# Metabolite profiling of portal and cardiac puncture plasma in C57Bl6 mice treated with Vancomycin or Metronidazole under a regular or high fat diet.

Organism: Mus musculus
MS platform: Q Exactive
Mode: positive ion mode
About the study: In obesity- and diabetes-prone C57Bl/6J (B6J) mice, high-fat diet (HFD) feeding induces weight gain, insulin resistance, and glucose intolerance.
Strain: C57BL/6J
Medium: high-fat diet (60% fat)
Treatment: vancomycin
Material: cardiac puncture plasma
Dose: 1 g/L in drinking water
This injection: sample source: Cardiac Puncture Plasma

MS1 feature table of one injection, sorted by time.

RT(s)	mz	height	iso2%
103	620.359	4.0e5	-
103	611.498	2.7e5	-
103	535.364	1.4e6	-
103	334.220	8.5e5	-
103	499.323	8.0e5	-
103	449.146	7.3e5	-
103	203.090	5.3e5	-
103	345.225	4.0e5	-
103	157.049	3.9e5	-
103	362.251	3.6e5	-
103	330.261	2.4e5	-
103	541.274	2.1e5	-
103	611.371	1.9e5	-
103	399.323	1.9e5	-
103	488.319	1.3e6	-
103	399.235	1.3e6	-
103	474.303	1.2e6	-
103	646.535	9.8e5	16
103	671.266	8.2e5	-
103	439.227	6.5e5	-
103	522.235	6.1e5	-
103	448.324	5.8e5	-
103	394.223	3.1e5	-
103	687.260	1.9e5	-
104	277.126	1.9e6	-
104	606.417	1.4e6	-
104	465.243	6.6e5	-
104	331.245	4.9e5	-
104	348.235	2.6e5	-
104	345.261	1.8e5	-
104	385.219	8.4e5	-
104	430.239	4.1e5	-
104	651.642	2.5e5	-
104	113.059	2.2e5	-
104	355.281	1.9e5	-
104	511.285	1.2e6	-
104	487.314	5.1e5	-
104	451.227	3.2e5	-
104	219.194	2.9e5	-
104	390.246	2.0e5	-
104	388.266	1.8e5	-
104	471.292	2.8e6	-
104	489.303	2.7e6	-
104	497.269	2.0e6	-
104	648.624	1.6e6	-
104	306.189	5.8e5	-
104	630.613	5.1e5	-
104	371.204	4.8e5	-
104	411.196	4.3e5	-
104	294.152	4.2e5	-
104	388.157	4.2e5	-
104	646.608	3.6e5	-
104	672.269	3.6e5	-
104	399.270	2.9e5	-
104	658.254	2.4e5	-
104	404.260	2.0e5	-
105	256.189	1.4e6	-
105	360.235	1.2e6	-
105	317.230	1.2e6	-
105	285.288	1.1e6	-
105	620.592	8.3e5	-
105	299.219	7.5e5	-
105	385.256	6.9e5	-
105	329.147	6.5e5	-
105	313.235	5.1e5	-
105	425.212	4.5e5	-
105	650.638	4.3e5	-
105	518.333	4.1e5	-
105	425.249	3.5e5	-
105	174.148	3.4e5	-
105	636.623	2.4e5	-
105	397.218	2.3e5	-
105	634.608	2.3e5	-
105	655.271	2.2e5	-
105	571.380	2.1e5	-
105	265.178	2.0e5	-
105	98.984	1.9e5	-
105	687.295	1.9e5	-
105	622.608	1.5e6	10
105	392.225	1.5e6	-
105	420.293	8.2e5	-
105	431.297	7.8e5	-
105	403.266	6.0e5	-
105	604.598	4.4e5	-
105	437.212	4.2e5	-
105	129.090	3.8e5	-
105	253.178	3.7e5	-
105	602.583	3.0e5	-
105	302.230	2.7e5	-
105	287.219	2.7e5	-
105	592.402	2.5e5	-
105	397.181	1.9e5	-
105	267.170	2.3e6	-
105	375.199	9.5e5	-
105	218.137	7.7e5	-
105	279.111	5.5e5	-
105	246.168	5.4e5	-
105	657.250	5.1e5	-
105	211.108	3.6e5	-
105	217.142	2.7e5	-
105	238.179	2.4e5	-
105	273.215	1.9e5	-
105	418.240	2.8e6	-
105	483.253	1.3e6	-
105	156.137	1.1e6	-
105	406.277	9.1e5	-
105	371.240	8.7e5	-
105	378.209	8.6e5	-
105	578.386	6.8e5	-
105	462.275	4.3e5	-
105	401.338	3.6e5	-
105	423.196	3.3e5	-
105	265.102	3.1e5	-
105	409.181	2.9e5	-
105	157.121	2.6e5	-
105	608.593	2.3e5	-
105	385.292	2.2e5	-
105	659.264	2.1e5	-
105	357.188	2.1e5	-
106	432.189	2.5e6	-
106	346.220	7.1e5	-
106	361.183	5.5e5	-
106	375.235	5.0e5	-
106	178.085	2.2e5	-
106	411.233	2.1e5	-
106	102.091	2.1e5	-
106	560.229	2.0e5	-
106	243.194	2.0e5	-
106	404.224	2.5e6	-
106	447.256	1.9e6	-
106	469.238	1.2e6	-
106	389.286	9.6e5	-
106	641.255	8.7e5	-
106	371.276	8.5e5	-
106	364.230	6.8e5	-
106	273.204	6.7e5	-
106	327.214	6.5e5	-
106	357.224	6.4e5	-
106	332.204	5.8e5	-
106	389.251	5.4e5	-
106	304.173	4.9e5	-
106	207.137	4.2e5	-
106	631.234	4.1e5	-
106	594.578	3.9e5	-
106	347.204	3.6e5	-
106	195.137	3.3e5	-
106	315.131	3.3e5	-
106	242.173	3.1e5	-
106	666.635	2.9e5	-
106	272.184	2.5e5	-
106	320.204	2.3e5	-
106	269.209	2.0e5	-
106	152.106	1.8e5	-
106	392.261	6.2e5	-
106	203.127	3.8e5	-
106	325.197	3.6e5	-
106	306.225	3.2e5	-
106	139.111	3.1e5	-
106	333.188	3.1e5	-
106	263.162	2.8e5	-
106	307.188	2.6e5	-
106	210.111	2.1e5	-
106	379.213	2.0e5	-
106	339.214	1.9e5	-
107	415.229	2.0e6	-
107	417.282	1.1e6	-
107	357.261	1.1e6	-
107	228.158	6.7e5	-
107	341.229	4.3e5	-
107	378.246	4.2e5	-
107	210.148	3.4e5	-
107	309.204	2.9e5	-
107	124.111	1.8e5	-
107	454.170	1.8e5	-
107	375.271	9.9e5	-
107	276.215	9.5e5	-
107	390.208	8.8e5	-
107	508.205	3.5e5	-
107	83.084	3.3e5	-
107	470.241	3.2e5	-
107	115.075	2.8e5	-
107	347.157	2.6e5	-
107	350.215	8.8e5	-
107	318.188	5.1e5	-
107	311.182	4.7e5	-
107	295.188	3.9e5	-
107	364.193	3.3e5	-
107	282.168	2.5e5	-
107	293.172	2.1e5	-
107	316.209	1.8e5	-
107	241.178	2.0e6	-
107	387.199	1.2e6	-
107	406.313	9.9e5	-
107	419.225	6.1e5	-
107	320.241	6.0e5	-
107	520.505	5.5e5	-
107	375.152	5.2e5	-
107	143.106	4.5e5	-
107	97.101	4.5e5	-
107	301.162	4.4e5	-
